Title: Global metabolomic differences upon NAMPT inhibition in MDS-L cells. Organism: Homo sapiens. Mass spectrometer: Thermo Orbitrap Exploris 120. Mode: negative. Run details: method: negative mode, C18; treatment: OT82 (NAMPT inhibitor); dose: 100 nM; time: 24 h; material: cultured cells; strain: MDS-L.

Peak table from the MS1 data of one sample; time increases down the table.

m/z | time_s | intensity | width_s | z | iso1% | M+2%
303.109 | 185 | 3.9e4 | 26 | - | - | -
115.950 | 185 | 3.8e4 | 4 | - | - | -
287.150 | 185 | 3.3e4 | 4 | - | - | -
145.039 | 185 | 3.1e4 | 5 | - | - | -
512.362 | 185 | 2.3e5 | 64 | - | - | -
338.239 | 185 | 2.0e5 | 3 | 1 | 11 | -
561.438 | 185 | 7.5e4 | 4 | 1 | 41 | -
863.564 | 185 | 7.2e4 | 12 | - | - | -
227.074 | 185 | 4.6e4 | 7 | - | - | -
299.114 | 185 | 3.5e4 | 9 | - | - | -
199.170 | 185 | 3.1e4 | 6 | - | - | -
171.832 | 185 | 5.5e4 | 3 | - | - | -
115.004 | 185 | 4.8e4 | 14 | - | - | -
158.912 | 185 | 4.4e4 | 3 | - | - | -
419.239 | 185 | 4.1e4 | 5 | - | - | -
738.508 | 185 | 3.6e4 | 5 | - | - | -
749.532 | 185 | 3.4e4 | 8 | - | - | -
257.067 | 185 | 2.8e4 | 7 | - | - | -
185.045 | 185 | 4.5e4 | 3 | - | - | -
162.866 | 185 | 4.0e4 | 9 | - | - | -
572.482 | 185 | 3.9e4 | 6 | - | - | -
395.293 | 185 | 3.5e4 | 16 | - | - | -
116.904 | 185 | 3.2e4 | 2 | - | - | -
145.027 | 185 | 3.1e4 | 11 | - | - | -
767.542 | 185 | 3.1e4 | 1 | - | - | -
189.077 | 186 | 3.4e4 | 3 | - | - | -
392.284 | 186 | 3.0e4 | 6 | - | - | -
755.641 | 186 | 7.1e4 | 3 | 1 | 73 | -
559.471 | 186 | 5.5e4 | 1 | - | - | -
521.333 | 186 | 4.7e4 | 2 | - | - | -
223.798 | 186 | 3.8e4 | 11 | - | - | -
276.054 | 186 | 3.7e4 | 4 | - | - | -
116.964 | 186 | 3.6e4 | 15 | - | - | -
377.236 | 186 | 1.9e5 | 2 | - | - | -
317.124 | 186 | 5.4e4 | 3 | - | - | -
677.449 | 186 | 4.2e4 | 4 | - | - | -
99.045 | 186 | 3.7e4 | 11 | - | - | -
302.073 | 186 | 3.7e4 | 22 | - | - | -
315.109 | 186 | 3.2e4 | 3 | - | - | -
339.207 | 187 | 6.3e4 | 2 | - | - | -
349.236 | 187 | 4.9e4 | 2 | - | - | -
317.225 | 187 | 3.5e4 | 1 | - | - | -
363.252 | 187 | 2.3e5 | 2 | 1 | 23 | -
114.936 | 187 | 1.2e5 | 8 | - | - | -
96.009 | 187 | 4.7e4 | 19 | - | - | -
128.942 | 187 | 3.4e4 | 8 | - | - | -
421.166 | 187 | 7.1e4 | 2 | - | - | -
383.295 | 187 | 4.7e4 | 1 | - | - | -
98.025 | 187 | 4.2e4 | 4 | - | - | -
611.329 | 187 | 4.1e4 | 12 | - | - | -
487.268 | 187 | 3.7e4 | 11 | - | - | -
327.254 | 187 | 3.5e4 | 3 | - | - | -
173.118 | 187 | 3.2e4 | 6 | - | - | -
201.040 | 187 | 2.8e4 | 6 | - | - | -
515.282 | 187 | 2.8e4 | 4 | - | - | -
116.972 | 187 | 2.0e5 | 12 | - | - | -
217.108 | 187 | 4.7e4 | 11 | - | - | -
315.145 | 187 | 4.1e4 | 5 | - | - | -
345.155 | 187 | 3.9e4 | 7 | - | - | -
134.047 | 187 | 2.9e4 | 9 | - | - | -
249.078 | 188 | 4.2e4 | 5 | - | - | -
207.012 | 188 | 3.8e4 | 9 | - | - | -
705.572 | 188 | 3.5e4 | 5 | - | - | -
135.043 | 188 | 3.0e4 | 4 | - | - | -
255.124 | 188 | 3.0e4 | 4 | - | - | -
378.294 | 188 | 2.9e4 | 3 | - | - | -
128.933 | 188 | 2.8e4 | 3 | - | - | -
242.176 | 188 | 4.2e4 | 4 | - | - | -
618.484 | 188 | 4.0e4 | 4 | - | - | -
158.911 | 188 | 3.5e4 | 2 | - | - | -
116.964 | 188 | 3.2e4 | 3 | - | - | -
392.317 | 188 | 7.7e4 | 3 | - | - | -
883.534 | 188 | 6.8e4 | 6 | - | - | -
373.297 | 188 | 5.1e4 | 2 | - | - | -
162.866 | 188 | 4.6e4 | 2 | - | - | -
171.832 | 188 | 3.7e4 | 2 | - | - | -
551.362 | 188 | 3.0e4 | 4 | - | - | -
271.119 | 188 | 6.7e4 | 2 | - | - | -
755.527 | 188 | 3.6e4 | 2 | - | - | -
185.045 | 188 | 3.4e4 | 2 | - | - | -
539.326 | 188 | 3.2e4 | 11 | - | - | -
227.129 | 188 | 3.1e4 | 5 | - | - | -
513.365 | 188 | 2.9e4 | 4 | - | - | -
323.090 | 188 | 2.8e4 | 2 | - | - | -
792.576 | 189 | 4.8e4 | 11 | - | - | -
113.061 | 189 | 3.8e4 | 6 | - | - | -
561.438 | 189 | 3.2e4 | 1 | - | - | -
138.020 | 189 | 2.9e4 | 6 | - | - | -
767.543 | 189 | 2.9e4 | 1 | - | - | -
272.820 | 189 | 2.9e4 | 2 | - | - | -
417.322 | 189 | 5.3e4 | 3 | - | - | -
279.164 | 189 | 5.0e4 | 11 | - | - | -
129.976 | 189 | 2.9e4 | 6 | - | - | -
403.289 | 189 | 2.8e4 | 4 | - | - | -
331.140 | 189 | 4.0e4 | 7 | - | - | -
95.952 | 189 | 3.3e4 | 1 | - | - | -
71.014 | 189 | 3.2e4 | 18 | - | - | -
671.296 | 189 | 2.9e4 | 2 | - | - | -
115.950 | 189 | 2.8e4 | 4 | - | - | -
155.002 | 189 | 2.9e5 | 12 | - | - | -
116.035 | 189 | 3.0e4 | 5 | - | - | -
677.449 | 190 | 4.4e4 | 9 | - | - | -
342.178 | 190 | 4.1e4 | 6 | - | - | -
329.124 | 190 | 3.5e4 | 4 | - | - | -
585.360 | 190 | 2.9e4 | 2 | - | - | -
180.957 | 190 | 2.8e4 | 4 | - | - | -
68.002 | 190 | 4.3e4 | 8 | - | - | -
289.129 | 190 | 3.6e4 | 26 | - | - | -
392.284 | 190 | 3.4e4 | 1 | - | - | -
818.592 | 190 | 3.4e4 | 11 | - | - | -
425.307 | 190 | 3.0e4 | 2 | - | - | -
579.358 | 191 | 3.9e4 | 14 | - | - | -
864.569 | 191 | 3.9e4 | 12 | - | - | -
655.456 | 191 | 3.8e4 | 5 | - | - | -
276.054 | 191 | 3.7e4 | 9 | - | - | -
171.030 | 191 | 3.6e4 | 30 | - | - | -
313.078 | 191 | 4.3e4 | 2 | - | - | -
221.067 | 191 | 3.6e4 | 6 | - | - | -
399.975 | 191 | 3.6e4 | 30 | - | - | -
212.911 | 191 | 3.2e4 | 3 | - | - | -
317.161 | 191 | 3.2e4 | 4 | - | - | -
257.176 | 191 | 3.2e4 | 10 | - | - | -
184.916 | 191 | 2.9e4 | 2 | - | - | -
181.018 | 191 | 2.8e4 | 5 | - | - | -
307.264 | 191 | 1.2e5 | 2 | - | - | -
459.351 | 191 | 3.7e4 | 2 | - | - | -
162.866 | 191 | 3.5e4 | 6 | - | - | -
614.563 | 191 | 2.8e4 | 4 | - | - | -
755.527 | 191 | 2.8e4 | 3 | - | - | -
83.025 | 191 | 1.7e5 | 1 | - | - | -
145.087 | 191 | 3.2e4 | 7 | - | - | -
788.545 | 192 | 4.2e4 | 14 | - | - | -
536.406 | 192 | 3.8e4 | 6 | - | - | -
616.357 | 192 | 3.3e4 | 2 | - | - | -
746.513 | 192 | 3.1e4 | 2 | - | - | -
239.060 | 192 | 3.0e4 | 8 | - | - | -
116.946 | 192 | 2.9e4 | 6 | - | - | -
121.039 | 192 | 2.9e4 | 6 | - | - | -
171.832 | 192 | 4.9e4 | 7 | - | - | -
199.098 | 192 | 3.9e4 | 10 | - | - | -
759.509 | 192 | 3.8e4 | 4 | - | - | -
551.362 | 192 | 3.8e4 | 11 | - | - | -
618.485 | 192 | 3.2e4 | 6 | - | - | -
185.045 | 193 | 4.3e4 | 2 | - | - | -
116.964 | 193 | 4.3e4 | 6 | - | - | -
227.056 | 193 | 2.9e4 | 2 | - | - | -
570.330 | 193 | 2.9e4 | 3 | - | - | -
66.018 | 193 | 5.4e4 | 3 | - | - | -
468.282 | 193 | 3.5e4 | 1 | - | - | -
351.252 | 193 | 5.6e4 | 4 | - | - | -
141.924 | 193 | 4.4e4 | 3 | - | - | -
653.459 | 194 | 8.6e4 | 12 | - | - | -
392.317 | 194 | 5.8e4 | 9 | - | - | -
128.933 | 194 | 4.5e4 | 12 | - | - | -
136.893 | 194 | 3.5e4 | 2 | - | - | -
671.298 | 194 | 3.3e4 | 6 | - | - | -
189.077 | 194 | 3.1e4 | 3 | - | - | -
307.095 | 194 | 2.9e4 | 3 | - | - | -
243.917 | 194 | 2.7e4 | 5 | - | - | -
269.249 | 194 | 4.3e5 | 3 | 1 | 20 | -
79.018 | 194 | 3.6e4 | 11 | - | - | -
213.113 | 194 | 3.5e4 | 5 | - | - | -
599.544 | 194 | 7.9e4 | 3 | 1 | 44 | -
272.971 | 194 | 4.6e4 | 5 | - | - | -
317.124 | 194 | 3.5e4 | 5 | - | - | -
345.028 | 194 | 2.8e4 | 5 | - | - | -
249.985 | 194 | 4.9e4 | 4 | - | - | -
749.531 | 194 | 3.2e4 | 2 | - | - | -
80.002 | 195 | 4.3e4 | 9 | - | - | -
207.106 | 195 | 3.4e4 | 2 | - | - | -
261.098 | 195 | 3.0e4 | 12 | - | - | -
116.944 | 195 | 4.1e4 | 4 | - | - | -
143.108 | 195 | 3.2e4 | 5 | - | - | -
96.020 | 195 | 2.9e4 | 3 | - | - | -
157.872 | 196 | 4.0e4 | 14 | - | - | -
594.220 | 196 | 3.8e4 | 13 | - | - | -
227.129 | 196 | 3.7e4 | 6 | - | - | -
535.402 | 196 | 1.0e5 | 3 | - | - | -
478.390 | 196 | 8.2e4 | 6 | - | - | -
171.832 | 196 | 4.8e4 | 6 | - | - | -
122.024 | 196 | 4.3e4 | 11 | - | - | -
95.952 | 196 | 3.7e4 | 10 | - | - | -
168.034 | 196 | 3.5e4 | 9 | - | - | -
259.865 | 196 | 3.2e4 | 4 | - | - | -
269.212 | 196 | 3.2e4 | 4 | - | - | -
116.972 | 197 | 1.7e5 | 6 | - | - | -
403.306 | 197 | 5.6e4 | 2 | - | - | -
185.045 | 197 | 3.2e4 | 1 | - | - | -
242.176 | 197 | 2.9e4 | 6 | - | - | -
417.322 | 197 | 4.0e5 | 3 | 1 | 27 | -
212.911 | 197 | 3.0e4 | 9 | - | - | -
393.278 | 197 | 2.0e5 | 2 | 1 | 26 | 47
317.124 | 197 | 3.5e4 | 2 | - | - | -
538.377 | 197 | 3.2e4 | 3 | - | - | -
207.012 | 197 | 3.1e4 | 9 | - | - | -
116.951 | 197 | 3.1e4 | 7 | - | - | -
156.001 | 197 | 3.0e4 | 2 | - | - | -
199.170 | 197 | 2.8e4 | 5 | - | - | -
87.009 | 197 | 2.2e5 | 22 | - | - | -
227.015 | 197 | 4.7e4 | 6 | - | - | -
